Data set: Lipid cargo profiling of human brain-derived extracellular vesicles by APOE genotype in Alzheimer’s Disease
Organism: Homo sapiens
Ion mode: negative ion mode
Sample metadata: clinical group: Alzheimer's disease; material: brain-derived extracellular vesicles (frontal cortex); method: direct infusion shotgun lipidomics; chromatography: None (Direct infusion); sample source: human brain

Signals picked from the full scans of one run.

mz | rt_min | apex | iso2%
784.515 | 1.60 | 7.7e4 | -
594.882 | 1.60 | 5.8e4 | -
828.578 | 1.60 | 5.3e4 | -
733.994 | 1.60 | 5.2e4 | -
832.610 | 1.60 | 4.4e4 | -
737.997 | 1.62 | 1.0e5 | -
754.539 | 1.62 | 9.6e4 | -
812.510 | 1.62 | 7.6e4 | -
846.623 | 1.62 | 6.6e4 | -
949.530 | 1.62 | 6.4e4 | -
601.461 | 1.62 | 6.3e4 | -
740.483 | 1.62 | 6.3e4 | -
819.519 | 1.62 | 5.9e4 | -
608.321 | 1.62 | 5.6e4 | -
795.520 | 1.62 | 5.6e4 | -
650.368 | 1.62 | 5.6e4 | -
821.536 | 1.62 | 5.4e4 | -
818.629 | 1.62 | 5.4e4 | -
782.548 | 1.62 | 5.3e4 | -
668.379 | 1.62 | 5.1e4 | -
890.688 | 1.62 | 4.4e4 | -
732.484 | 1.62 | 4.0e4 | -
876.625 | 1.63 | 1.7e5 | -
747.499 | 1.63 | 1.7e5 | -
728.012 | 1.63 | 1.6e5 | -
865.656 | 1.63 | 1.6e5 | -
759.519 | 1.63 | 1.6e5 | -
640.348 | 1.63 | 1.5e5 | -
833.520 | 1.63 | 1.5e5 | -
785.554 | 1.63 | 1.5e5 | -
931.521 | 1.63 | 1.5e5 | -
846.660 | 1.63 | 1.5e5 | -
875.659 | 1.63 | 1.4e5 | -
842.593 | 1.63 | 1.4e5 | -
832.551 | 1.63 | 1.4e5 | -
809.517 | 1.63 | 1.4e5 | -
751.549 | 1.63 | 1.4e5 | -
863.640 | 1.63 | 1.4e5 | -
586.316 | 1.63 | 1.3e5 | -
711.480 | 1.63 | 1.3e5 | -
889.673 | 1.63 | 1.3e5 | -
902.607 | 1.63 | 1.3e5 | -
933.537 | 1.63 | 1.3e5 | -
778.517 | 1.63 | 1.2e5 | -
914.640 | 1.63 | 1.2e5 | -
847.554 | 1.63 | 1.2e5 | -
741.506 | 1.63 | 1.1e5 | -
836.580 | 1.63 | 1.1e5 | -
910.555 | 1.63 | 1.1e5 | -
651.477 | 1.63 | 1.0e5 | -
836.621 | 1.63 | 9.9e4 | -
596.358 | 1.63 | 9.8e4 | -
723.982 | 1.63 | 9.8e4 | -
852.577 | 1.63 | 9.6e4 | -
861.663 | 1.63 | 9.4e4 | -
744.519 | 1.63 | 9.3e4 | -
564.331 | 1.63 | 9.1e4 | -
807.552 | 1.63 | 9.1e4 | -
558.333 | 1.63 | 9.0e4 | -
901.547 | 1.63 | 8.9e4 | -
892.646 | 1.63 | 8.7e4 | -
636.352 | 1.63 | 8.7e4 | -
733.492 | 1.63 | 8.6e4 | -
619.918 | 1.63 | 8.5e4 | -
844.535 | 1.63 | 8.3e4 | -
736.507 | 1.63 | 8.3e4 | -
659.520 | 1.63 | 8.1e4 | -
699.479 | 1.63 | 8.0e4 | -
845.568 | 1.63 | 7.9e4 | -
599.321 | 1.63 | 7.8e4 | -
867.596 | 1.63 | 7.6e4 | -
820.514 | 1.63 | 7.4e4 | -
782.532 | 1.63 | 7.3e4 | -
779.581 | 1.63 | 7.3e4 | -
823.532 | 1.63 | 7.0e4 | -
728.514 | 1.63 | 6.9e4 | -
694.476 | 1.63 | 6.8e4 | -
917.541 | 1.63 | 6.7e4 | -
723.498 | 1.63 | 6.7e4 | -
830.520 | 1.63 | 6.6e4 | -
674.268 | 1.63 | 6.5e4 | -
984.828 | 1.63 | 6.4e4 | -
850.523 | 1.63 | 6.1e4 | -
881.521 | 1.63 | 5.9e4 | -
798.564 | 1.63 | 5.5e4 | -
880.611 | 1.63 | 5.3e4 | -
740.013 | 1.63 | 5.2e4 | -
806.533 | 1.63 | 5.2e4 | -
799.566 | 1.63 | 5.1e4 | -
634.337 | 1.63 | 4.8e4 | -
890.603 | 1.63 | 4.8e4 | -
778.539 | 1.63 | 4.7e4 | -
753.506 | 1.63 | 4.7e4 | -
701.997 | 1.64 | 8.1e4 | -
660.955 | 1.64 | 5.6e4 | -
729.545 | 1.64 | 4.9e4 | -
692.944 | 1.64 | 4.2e4 | -
704.962 | 1.64 | 3.7e4 | -
958.924 | 1.64 | 3.5e4 | -
868.535 | 1.64 | 3.3e4 | -
843.632 | 1.67 | 4.9e4 | -
580.363 | 1.67 | 2.6e4 | -
571.498 | 1.67 | 2.4e4 | -
790.538 | 1.69 | 5.8e4 | -
855.507 | 1.69 | 3.4e4 | -
910.466 | 1.69 | 2.8e4 | -
560.591 | 1.72 | 4.4e4 | -
793.559 | 1.72 | 2.4e4 | -
920.946 | 1.73 | 3.0e4 | -
714.501 | 1.74 | 1.6e5 | -
699.479 | 1.74 | 1.2e5 | -
968.946 | 1.74 | 1.1e5 | -
826.491 | 1.74 | 1.1e5 | -
723.480 | 1.74 | 9.7e4 | -
804.540 | 1.74 | 9.0e4 | -
902.936 | 1.74 | 7.7e4 | -
725.940 | 1.74 | 6.1e4 | -
931.639 | 1.74 | 5.1e4 | -
832.609 | 1.74 | 4.8e4 | -
846.504 | 1.74 | 4.6e4 | -
860.675 | 1.74 | 4.5e4 | -
605.474 | 1.74 | 4.5e4 | -
710.953 | 1.74 | 4.3e4 | -
834.951 | 1.74 | 4.0e4 | -
846.659 | 1.75 | 1.6e5 | -
791.558 | 1.75 | 1.5e5 | -
780.534 | 1.75 | 1.4e5 | -
631.545 | 1.75 | 1.4e5 | -
749.534 | 1.75 | 1.0e5 | -
842.628 | 1.75 | 8.7e4 | -
935.671 | 1.75 | 7.6e4 | -
670.592 | 1.75 | 7.6e4 | -
754.577 | 1.75 | 6.9e4 | -
830.555 | 1.75 | 5.2e4 | -
751.529 | 1.75 | 5.1e4 | -
565.439 | 1.75 | 4.7e4 | -
570.466 | 1.75 | 4.6e4 | -
799.533 | 1.75 | 4.5e4 | -
575.445 | 1.75 | 4.3e4 | -
892.534 | 1.76 | 9.4e4 | -
619.918 | 1.76 | 9.3e4 | -
859.535 | 1.76 | 8.8e4 | -
898.509 | 1.76 | 8.5e4 | -
807.503 | 1.76 | 8.3e4 | -
728.514 | 1.76 | 8.1e4 | -
727.474 | 1.76 | 7.9e4 | -
756.519 | 1.76 | 7.8e4 | -
741.489 | 1.76 | 7.5e4 | -
736.488 | 1.76 | 7.3e4 | -
822.634 | 1.76 | 7.0e4 | -
558.284 | 1.76 | 7.0e4 | -
650.369 | 1.76 | 6.4e4 | -
796.601 | 1.76 | 6.3e4 | -
614.529 | 1.76 | 6.0e4 | -
562.315 | 1.76 | 6.0e4 | -
820.951 | 1.76 | 5.9e4 | -
746.510 | 1.76 | 5.8e4 | -
628.480 | 1.76 | 5.8e4 | -
875.614 | 1.76 | 5.6e4 | -
604.480 | 1.76 | 5.3e4 | -
609.950 | 1.76 | 5.3e4 | -
776.945 | 1.76 | 5.0e4 | -
660.524 | 1.76 | 4.6e4 | -
694.957 | 1.76 | 4.6e4 | -
741.473 | 1.76 | 4.5e4 | -
850.559 | 1.77 | 7.5e4 | -
888.852 | 1.77 | 4.0e4 | -
798.553 | 1.78 | 1.7e5 | -
658.527 | 1.78 | 1.7e5 | -
809.517 | 1.78 | 1.6e5 | -
913.583 | 1.78 | 1.6e5 | -
902.607 | 1.78 | 1.6e5 | -
778.578 | 1.78 | 1.5e5 | -
850.638 | 1.78 | 1.5e5 | -
877.675 | 1.78 | 1.5e5 | -
786.568 | 1.78 | 1.5e5 | -
859.664 | 1.78 | 1.5e5 | -
934.666 | 1.78 | 1.4e5 | -
849.662 | 1.78 | 1.3e5 | -
862.610 | 1.78 | 1.3e5 | -
918.663 | 1.78 | 1.3e5 | -
822.530 | 1.78 | 1.3e5 | -
858.625 | 1.78 | 1.2e5 | -
818.550 | 1.78 | 1.2e5 | -
717.528 | 1.78 | 1.2e5 | -
743.488 | 1.78 | 1.2e5 | -
754.539 | 1.78 | 1.1e5 | -
844.536 | 1.78 | 1.1e5 | -
681.504 | 1.78 | 1.1e5 | -
900.625 | 1.78 | 1.1e5 | -
877.629 | 1.78 | 1.1e5 | -
814.525 | 1.78 | 1.1e5 | -
742.498 | 1.78 | 1.1e5 | -
894.626 | 1.78 | 1.1e5 | -
739.005 | 1.78 | 1.0e5 | -
834.566 | 1.78 | 1.0e5 | -
772.552 | 1.78 | 1.0e5 | -
843.596 | 1.78 | 9.9e4 | -
817.536 | 1.78 | 9.8e4 | -
757.503 | 1.78 | 9.6e4 | -
800.509 | 1.78 | 9.5e4 | -
850.648 | 1.78 | 9.3e4 | -
763.570 | 1.78 | 9.1e4 | -
901.546 | 1.78 | 8.9e4 | -
844.608 | 1.78 | 8.9e4 | -
934.540 | 1.78 | 8.8e4 | -
915.644 | 1.78 | 8.7e4 | -
930.636 | 1.78 | 8.6e4 | -
760.551 | 1.78 | 8.5e4 | -
917.542 | 1.78 | 7.8e4 | -
830.520 | 1.78 | 7.7e4 | -
685.611 | 1.78 | 7.7e4 | -
812.509 | 1.78 | 7.6e4 | -
599.321 | 1.78 | 7.5e4 | -
866.660 | 1.78 | 7.4e4 | -
832.645 | 1.78 | 7.4e4 | -
740.483 | 1.78 | 7.2e4 | -
594.380 | 1.78 | 6.7e4 | -
922.658 | 1.78 | 6.5e4 | -
812.582 | 1.78 | 6.4e4 | -
860.596 | 1.78 | 6.4e4 | -
837.624 | 1.78 | 6.3e4 | -
886.942 | 1.78 | 6.2e4 | -
943.805 | 1.78 | 6.2e4 | -
889.583 | 1.78 | 6.2e4 | -
660.554 | 1.78 | 6.0e4 | -
659.948 | 1.78 | 5.9e4 | -
872.843 | 1.78 | 5.5e4 | -
726.482 | 1.78 | 5.5e4 | -
692.944 | 1.78 | 5.3e4 | -
765.528 | 1.78 | 5.3e4 | -
556.305 | 1.78 | 5.2e4 | -
698.472 | 1.78 | 5.0e4 | -
642.947 | 1.78 | 5.0e4 | -
710.974 | 1.78 | 4.9e4 | -
847.628 | 1.78 | 4.7e4 | -
740.539 | 1.78 | 4.4e4 | -
825.549 | 1.79 | 1.5e5 | -
708.438 | 1.79 | 1.4e5 | -
767.543 | 1.79 | 1.4e5 | -
795.598 | 1.79 | 1.3e5 | -
774.544 | 1.79 | 1.3e5 | -
745.559 | 1.79 | 1.1e5 | -
700.501 | 1.79 | 1.1e5 | -
973.785 | 1.79 | 9.7e4 | -
949.531 | 1.79 | 7.2e4 | -
769.571 | 1.79 | 6.0e4 | -
823.565 | 1.79 | 5.8e4 | -
821.536 | 1.79 | 4.7e4 | -
784.514 | 1.80 | 9.3e4 | -
595.388 | 1.80 | 6.1e4 | -
788.976 | 1.80 | 3.6e4 | -
677.492 | 1.80 | 3.5e4 | -
558.594 | 1.84 | 3.0e4 | -
564.585 | 1.84 | 2.2e4 | -
609.951 | 1.87 | 4.5e4 | -
834.950 | 1.87 | 3.7e4 | -
710.952 | 1.87 | 3.5e4 | -
855.506 | 1.88 | 4.7e4 | -
802.960 | 1.88 | 3.2e4 | -
628.480 | 1.88 | 2.8e4 | -
902.607 | 1.89 | 1.2e5 | -
973.785 | 1.89 | 9.1e4 | -
803.527 | 1.89 | 8.1e4 | -
698.604 | 1.89 | 4.0e4 | -
740.539 | 1.89 | 3.7e4 | -
592.950 | 1.89 | 3.3e4 | -
673.264 | 1.90 | 1.6e5 | -
759.519 | 1.90 | 1.5e5 | -
846.660 | 1.90 | 1.5e5 | -
842.593 | 1.90 | 1.5e5 | -
640.347 | 1.90 | 1.5e5 | -
833.519 | 1.90 | 1.5e5 | -
586.316 | 1.90 | 1.3e5 | -
914.640 | 1.90 | 1.3e5 | -
849.662 | 1.90 | 1.3e5 | -
769.504 | 1.90 | 1.2e5 | -
738.503 | 1.90 | 1.2e5 | -
866.593 | 1.90 | 1.2e5 | -
708.438 | 1.90 | 1.2e5 | -
580.326 | 1.90 | 1.2e5 | -
847.553 | 1.90 | 1.2e5 | -
832.551 | 1.90 | 1.2e5 | -
836.579 | 1.90 | 1.2e5 | -
862.609 | 1.90 | 1.1e5 | -
934.667 | 1.90 | 1.1e5 | -
852.577 | 1.90 | 1.1e5 | -
737.494 | 1.90 | 1.1e5 | -
681.504 | 1.90 | 1.1e5 | -
711.479 | 1.90 | 1.1e5 | -
594.342 | 1.90 | 1.0e5 | -
851.639 | 1.90 | 1.0e5 | -
874.609 | 1.90 | 1.0e5 | -
841.581 | 1.90 | 1.0e5 | -
933.537 | 1.90 | 1.0e5 | -
800.509 | 1.90 | 9.7e4 | -
844.608 | 1.90 | 9.6e4 | -
913.583 | 1.90 | 9.2e4 | -
853.848 | 1.90 | 9.1e4 | -
653.493 | 1.90 | 8.1e4 | -
844.535 | 1.90 | 7.8e4 | -
798.530 | 1.90 | 7.7e4 | -
592.363 | 1.90 | 7.4e4 | -
845.567 | 1.90 | 7.4e4 | -
701.997 | 1.90 | 7.2e4 | -
578.275 | 1.90 | 7.1e4 | -
881.521 | 1.90 | 7.1e4 | -
808.510 | 1.90 | 7.0e4 | -
796.515 | 1.90 | 7.0e4 | -
949.531 | 1.90 | 6.9e4 | -
804.541 | 1.90 | 6.7e4 | -
901.629 | 1.90 | 6.7e4 | -
830.555 | 1.90 | 6.6e4 | -
582.284 | 1.90 | 6.5e4 | -
699.981 | 1.90 | 6.4e4 | -
780.517 | 1.90 | 6.4e4 | -
751.529 | 1.90 | 6.3e4 | -
723.498 | 1.90 | 6.0e4 | -
632.492 | 1.90 | 6.0e4 | -
819.554 | 1.90 | 6.0e4 | -
575.445 | 1.90 | 5.9e4 | -
917.542 | 1.90 | 5.9e4 | -
842.549 | 1.90 | 5.8e4 | -
754.518 | 1.90 | 5.7e4 | -
859.628 | 1.90 | 5.7e4 | -
828.579 | 1.90 | 5.6e4 | -
842.935 | 1.90 | 5.5e4 | -
830.521 | 1.90 | 5.5e4 | -
876.652 | 1.90 | 5.3e4 | -
878.667 | 1.90 | 5.0e4 | -
733.492 | 1.90 | 5.0e4 | -
806.533 | 1.90 | 4.8e4 | -
889.584 | 1.90 | 4.8e4 | -
794.951 | 1.90 | 4.4e4 | -
650.368 | 1.90 | 4.3e4 | -
599.529 | 1.90 | 4.2e4 | -
681.524 | 1.90 | 4.1e4 | -
614.529 | 1.90 | 4.0e4 | -
570.466 | 1.90 | 4.0e4 | -
742.942 | 1.90 | 3.8e4 | -
620.357 | 1.90 | 3.7e4 | -
630.552 | 1.90 | 3.6e4 | -
931.521 | 1.91 | 1.6e5 | -
747.499 | 1.91 | 1.6e5 | -
619.417 | 1.91 | 1.2e5 | -
822.530 | 1.91 | 1.0e5 | -
918.663 | 1.91 | 9.2e4 | -
636.352 | 1.91 | 9.0e4 | -
599.321 | 1.91 | 8.0e4 | -
744.520 | 1.91 | 7.6e4 | -
976.932 | 1.91 | 6.1e4 | -
958.922 | 1.91 | 5.3e4 | -
677.492 | 1.91 | 4.9e4 | -
740.483 | 1.91 | 4.8e4 | -
740.013 | 1.91 | 4.6e4 | -
734.499 | 1.91 | 4.6e4 | -
794.568 | 1.91 | 4.2e4 | -
652.480 | 1.91 | 3.5e4 | -
780.533 | 1.92 | 1.5e5 | -
808.528 | 1.92 | 1.5e5 | -
848.654 | 1.92 | 1.1e5 | -
723.982 | 1.92 | 9.6e4 | -
772.552 | 1.92 | 7.2e4 | -
727.475 | 1.92 | 7.2e4 | -
807.502 | 1.92 | 6.8e4 | -
828.540 | 1.92 | 5.6e4 | -
556.305 | 1.92 | 5.5e4 | -
822.634 | 1.92 | 5.0e4 | -
821.518 | 1.92 | 4.5e4 | -
839.642 | 1.92 | 4.4e4 | -
804.516 | 1.92 | 4.2e4 | -
890.686 | 1.92 | 3.8e4 | -
790.538 | 1.97 | 6.8e4 | -
827.494 | 1.97 | 3.9e4 | -
912.463 | 1.97 | 3.5e4 | -
886.656 | 1.97 | 2.4e4 | -
703.507 | 1.97 | 2.4e4 | -
926.875 | 1.97 | 2.1e4 | -
927.938 | 1.99 | 2.0e4 | -
832.609 | 2.00 | 2.8e4 | -
804.540 | 2.01 | 1.1e5 | -
828.578 | 2.01 | 5.4e4 | -
792.938 | 2.01 | 5.4e4 | -
661.548 | 2.01 | 3.7e4 | -
847.628 | 2.01 | 3.4e4 | -
694.957 | 2.01 | 3.3e4 | -
704.962 | 2.01 | 3.2e4 | -
682.508 | 2.01 | 3.1e4 | -
752.850 | 2.01 | 3.1e4 | -
876.878 | 2.01 | 3.1e4 | -
891.607 | 2.01 | 2.8e4 | -
563.336 | 2.02 | 2.1e4 | -
650.368 | 2.05 | 2.9e4 | -
819.616 | 2.06 | 4.2e4 | -
762.507 | 2.06 | 3.9e4 | -
811.569 | 2.06 | 3.6e4 | -
668.379 | 2.06 | 3.6e4 | -
594.882 | 2.06 | 3.2e4 | -
910.939 | 2.06 | 3.2e4 | -
564.585 | 2.06 | 3.1e4 | -
